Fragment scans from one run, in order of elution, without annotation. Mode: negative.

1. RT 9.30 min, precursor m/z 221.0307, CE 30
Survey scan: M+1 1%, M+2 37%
    [221.0308,97]
    [203.0864,29]
    [202.0788,59]
    [179.9841,8]
    [178.9837,100]
    [71.0502,4]

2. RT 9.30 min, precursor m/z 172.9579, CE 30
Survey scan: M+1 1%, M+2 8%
    [172.9580,8]
    [156.9438,9]
    [155.9469,21]
    [154.9474,100]

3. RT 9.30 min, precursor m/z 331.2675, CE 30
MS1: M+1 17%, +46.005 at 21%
    [331.2676,100]
    [313.2585,5]
    [273.0870,6]
    [203.0862,44]
    [202.0788,98]

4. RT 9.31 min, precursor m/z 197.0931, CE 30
    [179.9840,9]
    [178.9838,100]
    [154.9475,15]
    [126.0561,19]

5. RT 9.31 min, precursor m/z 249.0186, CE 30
    [203.0862,44]
    [202.0788,100]
    [202.0553,7]
    [201.0697,4]
    [166.0620,32]
    [80.9651,83]

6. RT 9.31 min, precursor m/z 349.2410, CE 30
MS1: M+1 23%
    [349.2425,94]
    [203.0861,59]
    [202.1022,6]
    [202.0788,100]
    [96.9601,8]
    [80.9654,5]

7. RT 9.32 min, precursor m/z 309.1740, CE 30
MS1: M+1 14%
    [309.1745,100]
    [266.1525,9]
    [207.1142,10]
    [203.0863,35]
    [202.0788,72]
    [195.1134,5]
    [189.0767,7]
    [171.0659,3]
    [127.0767,3]
    [126.0560,5]
    [96.9601,7]

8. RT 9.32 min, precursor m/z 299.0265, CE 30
    [299.0267,100]
    [283.9966,13]
    [282.9954,75]
    [281.0140,4]
    [253.2537,6]
    [241.0860,14]
    [203.0867,42]
    [202.0788,93]
    [201.0719,4]
    [184.0141,4]
    [150.9886,4]
    [59.0138,5]

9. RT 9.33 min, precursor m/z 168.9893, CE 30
    [151.9992,50]
    [151.0510,31]
    [150.9914,41]
    [126.0199,34]
    [125.0972,46]
    [112.0404,44]
    [106.0863,25]
    [98.0250,49]
    [85.0404,32]
    [41.9986,100]
    [41.0192,25]

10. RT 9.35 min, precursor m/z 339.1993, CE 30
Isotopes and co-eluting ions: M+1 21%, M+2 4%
    [323.1143,4]
    [322.2714,7]
    [314.9395,5]
    [300.0274,11]
    [299.0267,50]
    [295.2994,5]
    [282.9951,16]
    [282.9588,5]
    [281.0188,6]
    [256.9585,5]
    [203.0856,52]
    [202.0788,100]
    [198.1504,9]
    [184.0166,9]
    [183.0124,11]
    [169.0644,4]
    [119.0170,26]
    [94.9808,7]
    [80.9647,6]
    [79.9572,5]
    [61.9884,11]
    [59.0137,7]

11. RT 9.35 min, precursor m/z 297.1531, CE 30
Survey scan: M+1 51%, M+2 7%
    [297.1530,100]
    [254.9084,3]
    [251.2356,3]
    [241.0847,6]
    [203.0862,33]
    [202.0788,58]

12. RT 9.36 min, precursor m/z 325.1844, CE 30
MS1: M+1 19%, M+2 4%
    [203.0867,48]
    [202.1025,7]
    [202.0788,100]

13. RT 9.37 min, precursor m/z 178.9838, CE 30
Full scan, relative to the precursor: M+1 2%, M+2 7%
    [178.9838,100]
    [137.0105,13]
    [136.0268,22]
    [136.0157,5]
    [111.0311,7]
    [93.0204,5]
    [80.9650,7]
    [79.9577,8]
    [77.0303,5]
    [66.0098,21]

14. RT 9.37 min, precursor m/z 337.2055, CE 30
    [337.2069,100]
    [319.8901,1]
    [318.8884,4]
    [294.9188,1]
    [278.9453,1]
    [275.8833,1]
    [274.8810,3]
    [256.0417,1]
    [224.0687,1]
    [203.0863,4]
    [202.0788,8]
    [96.9602,5]
    [80.9653,1]
    [79.9573,1]

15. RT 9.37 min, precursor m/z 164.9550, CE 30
    [164.9549,25]
    [149.0087,5]
    [121.0295,100]

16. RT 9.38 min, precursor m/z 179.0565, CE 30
    [137.0110,16]
    [136.0267,100]
    [136.0151,33]
    [93.0210,27]
    [79.9577,19]
    [66.0099,42]
    [61.9885,22]

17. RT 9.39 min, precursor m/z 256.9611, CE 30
    [256.9613,56]
    [238.9502,17]
    [214.9146,6]
    [211.2074,8]
    [203.0867,48]
    [202.0788,100]

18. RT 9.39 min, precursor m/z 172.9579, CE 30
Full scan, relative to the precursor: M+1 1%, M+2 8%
    [172.9576,8]
    [156.9438,8]
    [155.9469,24]
    [154.9473,100]

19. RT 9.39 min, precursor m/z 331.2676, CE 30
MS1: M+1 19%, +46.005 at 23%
    [331.2676,94]
    [313.2556,6]
    [203.0859,45]
    [202.0788,100]
    [202.0551,6]

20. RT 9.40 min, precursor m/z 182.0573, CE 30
    [159.0093,21]
    [112.9610,100]

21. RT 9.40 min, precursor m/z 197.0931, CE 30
    [179.9837,9]
    [178.9837,100]
    [154.9474,15]
    [126.0561,20]

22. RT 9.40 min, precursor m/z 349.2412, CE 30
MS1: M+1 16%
    [349.2434,84]
    [203.0865,51]
    [202.0788,100]
    [96.9604,7]
    [80.9654,6]

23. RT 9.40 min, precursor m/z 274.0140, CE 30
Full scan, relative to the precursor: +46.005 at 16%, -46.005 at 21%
    [203.0861,52]
    [202.0788,100]
    [192.0418,21]
    [192.0085,10]
    [166.0624,6]
    [149.0360,8]
    [110.0361,11]
    [97.0409,4]
    [80.9652,22]

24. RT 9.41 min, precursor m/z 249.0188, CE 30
    [203.0865,46]
    [202.0788,100]
    [202.0562,4]
    [178.9832,4]
    [166.0625,31]
    [80.9653,72]

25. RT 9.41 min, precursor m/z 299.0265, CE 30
    [299.0263,92]
    [283.9953,10]
    [282.9949,76]
    [253.2538,6]
    [241.0855,9]
    [203.0863,41]
    [202.1021,6]
    [202.0788,100]
    [184.0146,6]
    [150.9894,6]

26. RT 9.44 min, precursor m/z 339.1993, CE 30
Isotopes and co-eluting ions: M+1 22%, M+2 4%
    [299.0258,13]
    [203.0858,58]
    [202.0788,100]
    [119.0171,10]

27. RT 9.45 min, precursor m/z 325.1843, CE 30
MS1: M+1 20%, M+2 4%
    [203.0862,46]
    [202.0788,100]
    [202.0551,7]

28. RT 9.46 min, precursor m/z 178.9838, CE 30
    [178.9838,100]
    [161.0463,7]
    [137.0109,13]
    [136.0267,44]
    [136.0150,11]
    [134.9135,7]
    [111.0310,11]
    [93.0206,9]
    [80.9652,6]
    [79.9577,7]
    [71.9204,7]
    [66.0098,21]
    [41.9986,8]

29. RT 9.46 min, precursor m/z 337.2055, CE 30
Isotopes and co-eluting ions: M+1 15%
    [337.2063,100]
    [319.8890,1]
    [318.8882,4]
    [294.9196,1]
    [275.8826,1]
    [274.8808,3]
    [256.0391,1]
    [203.0858,4]
    [202.0788,9]
    [96.9599,6]
    [80.9653,1]

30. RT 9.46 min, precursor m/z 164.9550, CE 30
    [164.9548,21]
    [149.0093,6]
    [121.0295,100]

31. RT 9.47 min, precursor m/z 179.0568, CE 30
    [179.0571,23]
    [137.0109,42]
    [136.0268,100]
    [119.0171,25]
    [111.0317,36]
    [93.0209,34]
    [87.0091,25]
    [66.0100,63]
    [41.9986,35]

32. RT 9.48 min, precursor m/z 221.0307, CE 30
    [221.0308,89]
    [203.0858,51]
    [202.0788,99]
    [179.9841,7]
    [178.9837,100]
    [80.9650,6]
    [78.9591,6]
    [71.0501,5]

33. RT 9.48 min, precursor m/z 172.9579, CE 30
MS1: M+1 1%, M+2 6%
    [172.9577,7]
    [156.9435,7]
    [155.9469,23]
    [154.9473,100]

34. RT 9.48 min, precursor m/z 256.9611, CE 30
    [256.9608,52]
    [238.9516,12]
    [214.9131,7]
    [213.1131,4]
    [211.2075,8]
    [203.0863,60]
    [202.1020,6]
    [202.0788,100]
    [201.0704,5]

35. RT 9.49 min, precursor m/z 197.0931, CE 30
    [179.9841,9]
    [178.9837,100]
    [154.9473,15]
    [126.0560,19]

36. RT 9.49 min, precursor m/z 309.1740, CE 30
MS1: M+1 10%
    [309.1744,100]
    [266.1516,9]
    [207.1139,8]
    [203.0859,42]
    [202.0788,78]
    [195.1142,6]
    [189.0773,5]
    [171.0666,3]
    [126.0555,4]
    [96.9604,7]
    [80.9649,3]

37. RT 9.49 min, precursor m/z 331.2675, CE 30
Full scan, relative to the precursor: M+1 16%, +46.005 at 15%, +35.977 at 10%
    [331.2676,100]
    [313.2577,9]
    [273.0864,4]
    [203.0862,47]
    [202.0788,91]
    [202.0554,6]

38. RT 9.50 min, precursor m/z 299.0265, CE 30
    [299.0262,63]
    [283.9963,8]
    [282.9950,49]
    [253.2539,6]
    [241.0863,10]
    [203.0865,50]
    [202.0788,100]
    [59.0138,4]

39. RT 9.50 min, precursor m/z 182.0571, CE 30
    [159.0094,17]
    [139.0765,4]
    [138.0559,5]
    [112.9610,100]

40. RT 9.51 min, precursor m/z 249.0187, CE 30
    [203.0861,49]
    [202.0788,100]
    [201.0710,4]
    [167.0654,5]
    [166.0622,26]
    [80.9652,63]

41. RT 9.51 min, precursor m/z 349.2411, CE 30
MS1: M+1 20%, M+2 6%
    [349.2427,66]
    [203.0859,44]
    [202.0788,100]
    [96.9604,7]

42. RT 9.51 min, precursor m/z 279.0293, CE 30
    [203.0862,48]
    [202.0788,100]
    [197.0574,6]
    [169.0619,12]
    [152.0358,4]
    [151.0515,7]
    [80.9654,10]

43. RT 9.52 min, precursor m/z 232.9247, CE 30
    [232.9246,44]
    [214.9142,32]
    [203.0863,47]
    [202.0788,100]
    [202.0552,6]

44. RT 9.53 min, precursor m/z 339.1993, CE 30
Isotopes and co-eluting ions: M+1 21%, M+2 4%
    [322.2758,6]
    [300.0269,7]
    [299.0269,39]
    [295.2998,5]
    [282.9951,7]
    [203.0861,49]
    [202.0788,100]
    [198.1502,7]
    [184.0174,8]
    [183.0126,9]
    [119.0171,17]
    [80.9651,4]
    [79.9571,6]
    [61.9883,12]

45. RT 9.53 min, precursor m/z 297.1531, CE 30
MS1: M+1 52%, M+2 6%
    [297.1530,100]
    [241.0854,8]
    [203.0863,60]
    [202.0788,100]

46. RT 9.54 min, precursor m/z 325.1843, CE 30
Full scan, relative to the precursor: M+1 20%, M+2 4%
    [203.0862,55]
    [202.0788,100]

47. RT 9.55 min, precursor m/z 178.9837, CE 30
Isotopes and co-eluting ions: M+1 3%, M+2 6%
    [178.9837,100]
    [137.0105,19]
    [136.0267,43]
    [111.0314,18]
    [80.9651,10]
    [79.9571,9]
    [78.9594,8]
    [66.0096,17]
    [61.9884,8]
    [50.0654,7]
    [41.9986,11]

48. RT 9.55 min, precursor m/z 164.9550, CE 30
    [164.9548,19]
    [121.0295,100]

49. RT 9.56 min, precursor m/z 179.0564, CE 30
    [137.0110,35]
    [136.0266,100]
    [111.0314,31]
    [94.0046,44]
    [93.0207,28]
    [80.9650,42]
    [68.9960,25]
    [66.0100,69]
    [41.9986,57]

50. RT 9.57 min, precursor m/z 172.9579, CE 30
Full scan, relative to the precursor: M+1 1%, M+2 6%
    [172.9577,8]
    [156.9435,8]
    [155.9469,20]
    [154.9473,100]

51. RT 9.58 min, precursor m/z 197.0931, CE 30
    [179.9839,8]
    [178.9837,100]
    [154.9474,14]
    [126.0561,20]

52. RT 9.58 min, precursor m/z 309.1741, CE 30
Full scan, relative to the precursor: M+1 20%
    [309.1744,100]
    [266.1514,10]
    [207.1142,6]
    [203.0866,45]
    [202.0788,87]
    [195.1140,5]
    [189.0772,9]
    [126.0561,5]
    [119.0171,5]
    [96.9601,7]

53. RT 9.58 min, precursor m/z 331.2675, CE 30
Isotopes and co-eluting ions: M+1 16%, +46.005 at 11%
    [331.2675,95]
    [313.2571,10]
    [203.0858,46]
    [202.0788,100]

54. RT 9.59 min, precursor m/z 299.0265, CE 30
    [299.0262,77]
    [283.9951,7]
    [282.9951,65]
    [253.2539,5]
    [241.0852,14]
    [203.0866,51]
    [202.1020,6]
    [202.0788,100]
    [202.0552,5]
    [150.9892,5]
    [59.0139,5]

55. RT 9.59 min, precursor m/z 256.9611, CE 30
    [256.9613,40]
    [238.9509,11]
    [211.2072,9]
    [203.0862,43]
    [202.0788,100]
    [202.0552,5]
    [85.0293,4]

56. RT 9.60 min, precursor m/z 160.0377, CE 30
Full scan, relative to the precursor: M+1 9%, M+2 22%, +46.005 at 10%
    [160.0394,54]
    [145.0266,8]
    [133.0270,100]
    [129.0550,16]
    [119.0170,22]
    [118.0157,15]
    [66.0098,43]
    [47.0771,9]

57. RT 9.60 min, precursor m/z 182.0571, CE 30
    [159.0092,17]
    [139.0765,4]
    [138.0564,5]
    [112.9611,100]
    [41.9986,5]

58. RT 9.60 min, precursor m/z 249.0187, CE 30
    [203.0864,48]
    [202.0788,100]
    [184.0025,5]
    [166.0621,29]
    [80.9652,70]

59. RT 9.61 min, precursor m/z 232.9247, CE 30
    [232.9244,46]
    [214.9142,35]
    [203.0856,51]
    [202.0788,100]
    [202.0550,6]
    [79.9810,5]

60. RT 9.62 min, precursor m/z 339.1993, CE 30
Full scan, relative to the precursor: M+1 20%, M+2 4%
    [299.0266,7]
    [203.0861,44]
    [202.0788,100]

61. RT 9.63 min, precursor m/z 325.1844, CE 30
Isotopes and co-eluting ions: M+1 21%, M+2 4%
    [203.0860,49]
    [202.0788,100]
    [202.0550,6]

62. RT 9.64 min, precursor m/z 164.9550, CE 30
    [164.9549,19]
    [149.0090,6]
    [121.0295,100]

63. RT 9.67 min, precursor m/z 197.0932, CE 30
    [179.9842,9]
    [178.9839,100]
    [154.9474,14]
    [126.0562,19]

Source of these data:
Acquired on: Thermo Orbitrap Exploris 120
Sample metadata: run type: pooled QC; material: Tumor cells; chromatography: HILIC; ACQUITY UPLC BEH Amide (150 x 2.1 mm, 1.7 μm)
Dataset: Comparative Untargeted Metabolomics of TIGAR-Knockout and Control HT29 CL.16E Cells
